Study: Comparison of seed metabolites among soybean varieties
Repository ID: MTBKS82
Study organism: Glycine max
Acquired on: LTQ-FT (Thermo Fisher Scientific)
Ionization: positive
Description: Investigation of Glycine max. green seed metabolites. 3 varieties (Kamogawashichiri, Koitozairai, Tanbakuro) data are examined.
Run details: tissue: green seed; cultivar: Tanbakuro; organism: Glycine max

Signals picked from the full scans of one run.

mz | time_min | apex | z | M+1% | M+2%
532.310 | 38.17 | 6.3e3 | 1 | 25 | -
497.303 | 38.21 | 7.3e3 | - | - | -
756.554 | 38.27 | 9.3e3 | 1 | 42 | -
738.543 | 38.38 | 1.7e4 | - | - | -
738.433 | 38.38 | 1.0e4 | - | - | -
738.507 | 38.41 | 1.5e5 | 1 | 46 | -
478.293 | 38.41 | 1.4e4 | 1 | 36 | -
369.245 | 38.41 | 5.7e3 | - | - | -
740.514 | 38.52 | 1.8e4 | - | - | -
738.484 | 38.52 | 1.2e4 | - | - | -
235.180 | 38.69 | 1.6e4 | - | - | -
780.569 | 38.72 | 5.5e3 | - | - | -
515.322 | 38.79 | 2.1e4 | 1 | 18 | -
532.348 | 38.79 | 1.0e4 | 1 | 33 | -
380.032 | 38.79 | 9.9e3 | - | - | -
1252.824 | 38.79 | 7.0e3 | 1 | 72 | -
235.181 | 38.83 | 1.5e4 | - | - | -
739.474 | 38.89 | 7.5e3 | - | - | -
376.038 | 38.93 | 1.9e4 | - | - | -
378.035 | 38.93 | 1.6e4 | - | - | -
380.032 | 38.96 | 1.0e4 | - | - | -
599.410 | 38.96 | 5.9e3 | 1 | 32 | -
739.547 | 39.16 | 6.6e3 | - | - | -
781.558 | 39.20 | 1.1e4 | - | - | -
780.554 | 39.33 | 2.4e4 | - | - | -
1139.653 | 39.33 | 1.0e4 | - | - | -
235.181 | 39.54 | 1.4e4 | - | - | -
380.032 | 39.75 | 1.0e4 | - | - | -
235.180 | 39.82 | 1.6e4 | - | - | -
235.181 | 40.07 | 1.6e4 | 1 | 22 | -
380.032 | 40.30 | 9.7e3 | - | - | -
726.479 | 40.46 | 9.1e3 | 1 | 36 | -
376.038 | 40.58 | 2.0e4 | - | - | -
725.477 | 40.58 | 1.2e4 | - | - | -
859.486 | 40.62 | 7.7e3 | - | - | -
1118.690 | 40.62 | 6.8e3 | - | - | -
859.560 | 40.70 | 9.0e3 | 1 | 57 | -
859.584 | 40.70 | 6.6e3 | - | - | -
235.180 | 40.73 | 1.6e4 | - | - | -
534.364 | 40.77 | 7.5e3 | - | - | -
